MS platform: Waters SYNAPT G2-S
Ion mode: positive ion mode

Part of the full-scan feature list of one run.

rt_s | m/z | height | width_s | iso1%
893 | 603.5307 | 2.3e3 | 47 | -
893 | 784.2061 | 1.9e3 | 30 | -
893 | 783.8919 | 1.9e3 | 30 | 186
896 | 783.6163 | 5.2e3 | 26 | -
896 | 818.5560 | 4.8e3 | 76 | -
896 | 783.9125 | 3.3e3 | 26 | 77
896 | 783.8125 | 2.8e3 | 18 | 67
896 | 670.5576 | 2.2e3 | 55 | -
900 | 419.2329 | 8.8e3 | 25 | -
900 | 475.2952 | 8.4e3 | 25 | -
900 | 708.5089 | 8.1e3 | 26 | -
900 | 723.4882 | 7.5e3 | 42 | -
900 | 432.2137 | 7.5e3 | 17 | -
900 | 783.5229 | 6.7e3 | 34 | -
900 | 805.4980 | 5.9e3 | 25 | -
900 | 787.4628 | 5.9e3 | 63 | 37
900 | 794.5261 | 5.4e3 | 16 | -
900 | 721.5012 | 5.2e3 | 25 | -
900 | 783.4851 | 5.0e3 | 47 | -
900 | 793.4985 | 5.0e3 | 34 | -
900 | 811.5243 | 4.7e3 | 21 | -
900 | 783.7598 | 4.2e3 | 26 | -
900 | 553.2483 | 3.8e3 | 17 | -
900 | 840.5308 | 3.8e3 | 25 | -
900 | 126.0221 | 3.6e3 | 35 | -
900 | 784.1760 | 3.6e3 | 25 | -
900 | 547.2405 | 3.6e3 | 21 | -
900 | 783.4643 | 3.4e3 | 42 | 102
900 | 782.6363 | 3.0e3 | 34 | -
900 | 801.5409 | 2.7e3 | 47 | -
900 | 825.5771 | 2.5e3 | 34 | -
900 | 783.6380 | 2.4e3 | 30 | 128
900 | 753.4667 | 2.2e3 | 30 | -
900 | 783.4091 | 2.1e3 | 25 | -
900 | 829.5035 | 2.1e3 | 30 | -
900 | 783.0396 | 1.7e3 | 30 | -
900 | 245.2257 | 1.7e3 | 47 | -
900 | 748.5558 | 1.6e3 | 35 | -
905 | 776.4585 | 8.0e3 | 35 | 43
905 | 551.5001 | 2.7e3 | 60 | -
